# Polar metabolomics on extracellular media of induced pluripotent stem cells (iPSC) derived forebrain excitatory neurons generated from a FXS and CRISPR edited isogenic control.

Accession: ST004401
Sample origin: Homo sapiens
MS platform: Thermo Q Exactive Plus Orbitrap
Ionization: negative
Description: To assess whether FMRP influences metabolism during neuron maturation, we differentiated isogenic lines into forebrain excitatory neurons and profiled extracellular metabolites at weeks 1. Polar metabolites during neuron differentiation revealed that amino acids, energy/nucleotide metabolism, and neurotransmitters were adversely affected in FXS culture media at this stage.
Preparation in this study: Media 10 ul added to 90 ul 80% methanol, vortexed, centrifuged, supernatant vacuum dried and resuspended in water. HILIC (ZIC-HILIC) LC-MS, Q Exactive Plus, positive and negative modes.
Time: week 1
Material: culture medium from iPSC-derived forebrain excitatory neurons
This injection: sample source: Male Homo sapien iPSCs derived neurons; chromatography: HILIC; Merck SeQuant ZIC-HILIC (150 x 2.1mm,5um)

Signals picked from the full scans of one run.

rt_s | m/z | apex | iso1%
156 | 110.071 | 6.4e4 | -
156 | 168.077 | 6.3e4 | -
156 | 76.987 | 5.6e4 | -
156 | 107.048 | 5.3e4 | -
156 | 107.060 | 5.2e4 | -
156 | 179.093 | 4.9e4 | -
156 | 290.116 | 4.6e4 | -
156 | 126.055 | 4.5e4 | -
156 | 238.093 | 3.6e4 | -
156 | 613.058 | 3.5e4 | -
157 | 117.909 | 9.1e4 | -
157 | 226.891 | 8.7e4 | -
157 | 151.039 | 5.7e4 | -
157 | 90.970 | 4.7e4 | -
157 | 134.006 | 4.0e4 | -
157 | 398.060 | 1.9e5 | -
159 | 579.129 | 9.7e4 | -
159 | 171.011 | 7.9e4 | -
159 | 99.522 | 4.0e4 | -
159 | 397.831 | 3.9e4 | -
160 | 213.078 | 1.6e5 | -
160 | 162.030 | 1.5e5 | -
160 | 499.015 | 1.1e5 | -
160 | 112.050 | 8.0e4 | -
160 | 170.072 | 7.4e4 | -
160 | 198.539 | 6.5e4 | -
160 | 139.061 | 6.2e4 | -
160 | 171.030 | 5.1e4 | -
160 | 88.577 | 5.0e4 | -
160 | 211.062 | 4.7e4 | -
160 | 147.075 | 4.6e4 | -
160 | 232.120 | 4.0e4 | -
160 | 317.127 | 3.5e4 | -
160 | 242.116 | 3.2e4 | -
160 | 609.175 | 6.8e4 | 32
161 | 134.071 | 3.0e5 | -
161 | 94.003 | 3.0e5 | -
161 | 120.019 | 2.9e5 | -
161 | 164.046 | 2.7e5 | -
161 | 203.093 | 2.5e5 | -
161 | 188.057 | 2.4e5 | -
161 | 96.008 | 2.4e5 | -
161 | 200.057 | 2.3e5 | -
161 | 138.030 | 2.3e5 | -
161 | 147.030 | 2.3e5 | -
161 | 151.061 | 2.2e5 | -
161 | 143.035 | 2.0e5 | -
161 | 104.024 | 2.0e5 | -
161 | 176.057 | 1.7e5 | -
161 | 199.062 | 1.7e5 | -
161 | 205.073 | 1.6e5 | -
161 | 140.045 | 1.6e5 | -
161 | 176.046 | 1.6e5 | -
161 | 137.046 | 1.6e5 | -
161 | 223.073 | 1.5e5 | -
161 | 179.057 | 1.5e5 | -
161 | 94.040 | 1.5e5 | -
161 | 118.004 | 1.5e5 | -
161 | 187.073 | 1.2e5 | -
161 | 131.043 | 1.1e5 | -
161 | 217.073 | 1.1e5 | -
161 | 149.035 | 1.1e5 | -
161 | 180.077 | 1.1e5 | -
161 | 84.019 | 1.1e5 | -
161 | 141.020 | 1.0e5 | -
161 | 190.062 | 1.0e5 | -
161 | 189.041 | 1.0e5 | -
161 | 226.109 | 9.9e4 | -
161 | 146.046 | 9.9e4 | -
161 | 160.070 | 9.7e4 | -
161 | 195.067 | 9.6e4 | -
161 | 181.051 | 9.5e4 | -
161 | 149.082 | 9.0e4 | -
161 | 187.081 | 9.0e4 | -
161 | 187.098 | 8.9e4 | -
161 | 141.066 | 8.8e4 | -
161 | 100.998 | 8.7e4 | -
161 | 116.034 | 8.2e4 | -
161 | 176.093 | 8.1e4 | -
161 | 192.077 | 7.9e4 | -
161 | 188.082 | 7.9e4 | -
161 | 137.071 | 7.9e4 | -
161 | 126.030 | 7.7e4 | -
161 | 186.067 | 7.7e4 | -
161 | 217.084 | 7.6e4 | -
161 | 168.041 | 7.1e4 | -
161 | 216.052 | 6.8e4 | -
161 | 84.044 | 6.7e4 | -
161 | 206.068 | 6.6e4 | -
161 | 85.039 | 6.5e4 | -
161 | 149.071 | 6.5e4 | -
161 | 164.057 | 6.4e4 | -
161 | 256.095 | 6.2e4 | -
161 | 174.030 | 6.1e4 | -
161 | 234.100 | 6.0e4 | -
161 | 192.088 | 5.8e4 | -
161 | 153.041 | 5.7e4 | -
161 | 188.046 | 5.6e4 | -
161 | 160.087 | 5.6e4 | -
161 | 162.041 | 5.5e4 | -
161 | 204.052 | 5.4e4 | -
161 | 214.092 | 5.4e4 | -
161 | 125.071 | 5.3e4 | -
161 | 217.109 | 5.1e4 | -
161 | 256.120 | 4.7e4 | -
161 | 228.052 | 4.7e4 | -
161 | 192.052 | 4.4e4 | -
161 | 245.079 | 4.4e4 | -
161 | 78.955 | 4.4e4 | -
161 | 254.080 | 4.3e4 | -
161 | 285.111 | 4.2e4 | -
161 | 245.115 | 4.2e4 | -
161 | 228.100 | 4.2e4 | -
161 | 229.092 | 3.5e4 | -
161 | 221.068 | 3.4e4 | -
162 | 398.344 | 4.1e4 | -
163 | 127.050 | 1.4e5 | -
163 | 819.165 | 7.3e4 | -
163 | 139.014 | 7.2e4 | -
163 | 398.052 | 7.1e4 | -
163 | 155.045 | 6.3e4 | -
163 | 398.337 | 3.7e4 | -
164 | 140.951 | 1.9e5 | -
164 | 142.948 | 1.3e5 | -
164 | 371.060 | 1.1e5 | 21
164 | 799.188 | 1.0e5 | -
164 | 79.956 | 6.6e4 | -
165 | 421.073 | 6.3e4 | -
166 | 165.091 | 5.4e4 | -
166 | 257.240 | 3.4e4 | -
167 | 91.021 | 1.5e5 | -
167 | 249.023 | 6.7e4 | -
167 | 175.098 | 3.6e4 | -
167 | 397.827 | 3.3e4 | -
169 | 735.227 | 9.9e4 | -
170 | 336.132 | 1.1e5 | 9
170 | 399.126 | 7.6e4 | -
170 | 361.065 | 7.0e4 | -
170 | 163.070 | 5.3e4 | -
170 | 88.047 | 3.9e4 | -
170 | 372.108 | 3.6e4 | -
171 | 184.097 | 1.4e5 | -
171 | 398.123 | 6.9e4 | -
171 | 157.086 | 5.6e4 | -
171 | 90.970 | 5.4e4 | -
171 | 398.045 | 4.9e4 | -
171 | 151.014 | 3.9e4 | -
173 | 174.030 | 5.3e4 | -
173 | 168.049 | 5.1e4 | -
173 | 194.905 | 4.6e4 | -
174 | 156.056 | 3.1e5 | -
174 | 155.035 | 2.5e5 | -
174 | 178.061 | 2.0e5 | -
174 | 177.041 | 1.5e5 | -
174 | 113.034 | 1.5e5 | -
174 | 252.100 | 1.4e5 | -
174 | 185.046 | 1.4e5 | -
174 | 218.068 | 1.2e5 | -
174 | 121.059 | 1.2e5 | -
174 | 106.037 | 9.6e4 | -
174 | 93.019 | 9.0e4 | -
174 | 282.111 | 9.0e4 | -
174 | 207.088 | 7.9e4 | -
174 | 170.071 | 7.8e4 | -
174 | 215.105 | 7.6e4 | -
174 | 121.003 | 7.5e4 | -
174 | 176.065 | 7.2e4 | -
174 | 227.093 | 7.2e4 | -
174 | 186.067 | 7.2e4 | -
174 | 254.105 | 6.5e4 | -
174 | 175.025 | 6.4e4 | -
174 | 164.065 | 6.4e4 | -
174 | 258.100 | 6.3e4 | -
174 | 241.120 | 6.3e4 | -
174 | 259.095 | 6.1e4 | -
174 | 225.077 | 6.0e4 | -
174 | 148.070 | 5.8e4 | -
174 | 139.006 | 5.7e4 | -
174 | 190.081 | 5.5e4 | -
174 | 265.084 | 5.3e4 | -
174 | 251.069 | 4.9e4 | -
174 | 173.065 | 4.8e4 | -
174 | 148.014 | 4.8e4 | -
174 | 143.070 | 4.7e4 | -
174 | 140.071 | 4.7e4 | -
174 | 226.093 | 4.5e4 | -
174 | 229.109 | 4.4e4 | -
174 | 205.109 | 4.4e4 | -
174 | 309.122 | 4.0e4 | -
174 | 232.120 | 4.0e4 | -
174 | 323.138 | 3.7e4 | -
174 | 272.116 | 3.6e4 | -
174 | 229.120 | 3.6e4 | -
174 | 260.115 | 3.4e4 | -
174 | 335.138 | 3.4e4 | -
174 | 260.079 | 3.4e4 | -
174 | 140.107 | 3.3e4 | -
174 | 211.082 | 3.3e4 | -
174 | 397.833 | 3.3e4 | -
174 | 228.100 | 3.3e4 | -
176 | 107.038 | 1.5e5 | -
176 | 125.071 | 6.1e4 | -
176 | 164.057 | 6.1e4 | -
176 | 201.041 | 5.7e4 | -
176 | 164.020 | 5.5e4 | -
176 | 211.097 | 5.2e4 | -
176 | 194.057 | 4.3e4 | -
177 | 165.091 | 6.1e4 | -
177 | 123.038 | 6.0e4 | -
177 | 84.044 | 4.5e4 | -
177 | 221.068 | 4.2e4 | -
179 | 92.032 | 1.1e5 | -
179 | 189.089 | 8.0e4 | -
179 | 152.082 | 6.2e4 | -
179 | 171.030 | 5.6e4 | -
179 | 126.030 | 5.3e4 | -
179 | 103.029 | 5.0e4 | -
179 | 179.093 | 4.4e4 | -
179 | 160.014 | 4.0e4 | -
179 | 128.071 | 3.8e4 | -
179 | 178.081 | 3.6e4 | -
180 | 164.082 | 2.3e5 | -
180 | 135.944 | 1.2e5 | -
180 | 253.084 | 1.1e5 | -
180 | 178.073 | 8.8e4 | -
180 | 223.103 | 8.8e4 | -
180 | 123.044 | 8.7e4 | -
180 | 215.068 | 8.6e4 | -
180 | 134.054 | 8.5e4 | -
180 | 197.058 | 7.6e4 | -
180 | 231.088 | 7.3e4 | -
180 | 107.060 | 7.1e4 | -
180 | 119.048 | 6.4e4 | -
180 | 268.095 | 6.1e4 | -
180 | 153.066 | 5.9e4 | -
180 | 192.088 | 5.8e4 | -
180 | 92.013 | 5.8e4 | -
180 | 216.052 | 5.6e4 | -
180 | 162.041 | 5.5e4 | -
180 | 195.107 | 5.5e4 | -
180 | 145.059 | 5.5e4 | -
180 | 155.045 | 5.2e4 | -
180 | 204.052 | 5.2e4 | -
180 | 127.014 | 4.7e4 | -
180 | 152.057 | 4.6e4 | -
180 | 109.051 | 4.5e4 | -
180 | 283.132 | 4.3e4 | -
180 | 207.052 | 4.1e4 | -
180 | 229.092 | 3.8e4 | -
180 | 238.093 | 3.7e4 | -
180 | 245.103 | 3.5e4 | -
180 | 235.083 | 3.5e4 | -
180 | 321.122 | 3.4e4 | -
180 | 192.041 | 3.4e4 | -
182 | 98.948 | 2.9e5 | -
182 | 100.945 | 9.6e4 | -
182 | 328.046 | 7.0e4 | -
182 | 198.539 | 4.7e4 | -
183 | 129.018 | 1.1e5 | -
183 | 124.062 | 1.1e5 | -
183 | 103.998 | 3.9e4 | -
183 | 88.578 | 3.5e4 | -
184 | 140.071 | 3.9e4 | -
184 | 151.039 | 3.9e4 | -
186 | 90.970 | 4.3e4 | -
187 | 133.991 | 5.8e4 | -
189 | 253.121 | 7.4e4 | -
189 | 162.902 | 6.6e4 | -
189 | 263.105 | 6.0e4 | -
189 | 139.061 | 5.3e4 | -
189 | 137.939 | 5.2e4 | -
189 | 199.098 | 5.1e4 | -
189 | 188.046 | 5.0e4 | -
189 | 211.062 | 4.8e4 | -
189 | 136.039 | 4.6e4 | -
189 | 221.068 | 4.6e4 | -
189 | 151.014 | 4.0e4 | -
189 | 228.100 | 3.7e4 | -
190 | 137.054 | 5.4e4 | -
190 | 99.055 | 4.0e4 | -
190 | 194.056 | 3.4e4 | -
192 | 120.995 | 2.5e5 | -
192 | 163.112 | 6.3e4 | -
192 | 106.037 | 4.9e4 | -
192 | 124.039 | 4.8e4 | -
192 | 192.088 | 4.0e4 | -
192 | 136.990 | 3.8e4 | -
192 | 140.107 | 3.5e4 | -
193 | 534.107 | 1.5e5 | 23
193 | 79.956 | 1.4e5 | -
193 | 163.014 | 3.5e4 | -
193 | 102.063 | 3.3e4 | -
194 | 752.144 | 2.1e5 | 36
194 | 355.055 | 2.0e5 | -
194 | 115.003 | 8.8e4 | -
194 | 356.048 | 7.0e4 | -
194 | 137.007 | 5.8e4 | -
194 | 242.566 | 5.8e4 | -
194 | 113.023 | 5.5e4 | -
194 | 163.025 | 4.6e4 | -
196 | 128.927 | 1.1e5 | -
196 | 199.081 | 7.5e4 | -
196 | 112.003 | 4.2e4 | -
196 | 367.028 | 3.6e4 | 24
197 | 355.045 | 2.7e5 | -
197 | 176.020 | 2.7e5 | 24
197 | 136.014 | 1.5e5 | -
197 | 84.027 | 1.1e5 | -
197 | 103.998 | 4.1e4 | -
197 | 153.066 | 3.9e4 | -
198 | 353.072 | 3.7e4 | -
198 | 564.137 | 3.6e4 | -
198 | 353.031 | 3.6e4 | -
199 | 398.109 | 7.9e4 | -
199 | 102.055 | 7.5e4 | -
199 | 73.016 | 7.4e4 | -
199 | 126.055 | 6.4e4 | -
199 | 85.945 | 6.2e4 | -
199 | 774.126 | 6.0e4 | -
199 | 176.065 | 5.4e4 | -
199 | 258.135 | 4.7e4 | -
199 | 117.055 | 4.1e4 | -
200 | 79.956 | 1.3e5 | -
200 | 128.927 | 9.0e4 | -
200 | 214.109 | 8.4e4 | -
200 | 164.065 | 7.7e4 | -
200 | 122.024 | 7.2e4 | -
200 | 71.012 | 4.9e4 | -
200 | 122.043 | 4.9e4 | -
200 | 99.055 | 3.8e4 | -
200 | 352.041 | 9.8e4 | -
202 | 117.020 | 2.6e5 | -
202 | 124.014 | 7.2e4 | -
202 | 112.050 | 7.1e4 | -
202 | 150.041 | 6.7e4 | -
202 | 158.081 | 6.0e4 | -
202 | 168.041 | 6.0e4 | -
202 | 137.054 | 6.0e4 | -
202 | 139.061 | 5.3e4 | -
202 | 173.065 | 5.1e4 | -
202 | 165.018 | 4.7e4 | -
202 | 112.003 | 4.7e4 | -
202 | 204.052 | 3.9e4 | -
202 | 247.095 | 3.6e4 | -
202 | 228.100 | 3.2e4 | -
202 | 247.083 | 3.2e4 | -
202 | 375.031 | 8.6e4 | 29
203 | 170.081 | 1.9e5 | -
203 | 126.091 | 6.9e4 | -
204 | 313.098 | 4.3e4 | 21
204 | 125.071 | 3.9e4 | -
206 | 146.046 | 1.0e5 | -
206 | 231.100 | 9.3e4 | -
206 | 189.089 | 8.7e4 | -
206 | 208.062 | 7.4e4 | -
206 | 72.992 | 7.3e4 | -
206 | 218.093 | 6.1e4 | -
206 | 123.038 | 5.8e4 | -
206 | 192.088 | 5.6e4 | -
206 | 163.070 | 5.5e4 | -
206 | 233.104 | 5.2e4 | -
206 | 121.014 | 4.8e4 | -
206 | 226.092 | 4.5e4 | -
206 | 141.020 | 4.5e4 | -
206 | 151.039 | 4.3e4 | -
206 | 178.025 | 3.9e4 | -
206 | 291.111 | 3.7e4 | -
206 | 309.122 | 3.6e4 | -
206 | 240.052 | 3.6e4 | -
209 | 111.044 | 5.2e4 | -
209 | 164.020 | 3.7e4 | -
212 | 117.928 | 4.3e4 | -
212 | 188.046 | 4.2e4 | -
212 | 106.045 | 3.3e4 | -
213 | 111.008 | 3.9e4 | -
215 | 137.940 | 6.6e4 | -
215 | 163.112 | 6.2e4 | -
215 | 145.059 | 5.9e4 | -
216 | 117.020 | 3.0e5 | -
216 | 160.062 | 2.9e5 | -
216 | 135.067 | 2.8e5 | -
216 | 146.054 | 2.6e5 | -
216 | 100.039 | 2.4e5 | -
216 | 162.078 | 2.4e5 | -
216 | 158.035 | 2.1e5 | -
216 | 139.050 | 2.0e5 | -
216 | 227.104 | 1.9e5 | -
216 | 135.019 | 1.7e5 | -
216 | 98.035 | 1.7e5 | -
216 | 151.050 | 1.7e5 | -
216 | 170.046 | 1.5e5 | -
216 | 193.072 | 1.5e5 | -
216 | 201.089 | 1.3e5 | -
216 | 119.035 | 1.3e5 | -
216 | 115.029 | 1.3e5 | -
216 | 117.045 | 1.3e5 | -
216 | 230.068 | 1.0e5 | -
216 | 153.030 | 9.7e4 | -
216 | 135.038 | 9.4e4 | -
216 | 178.073 | 9.1e4 | -
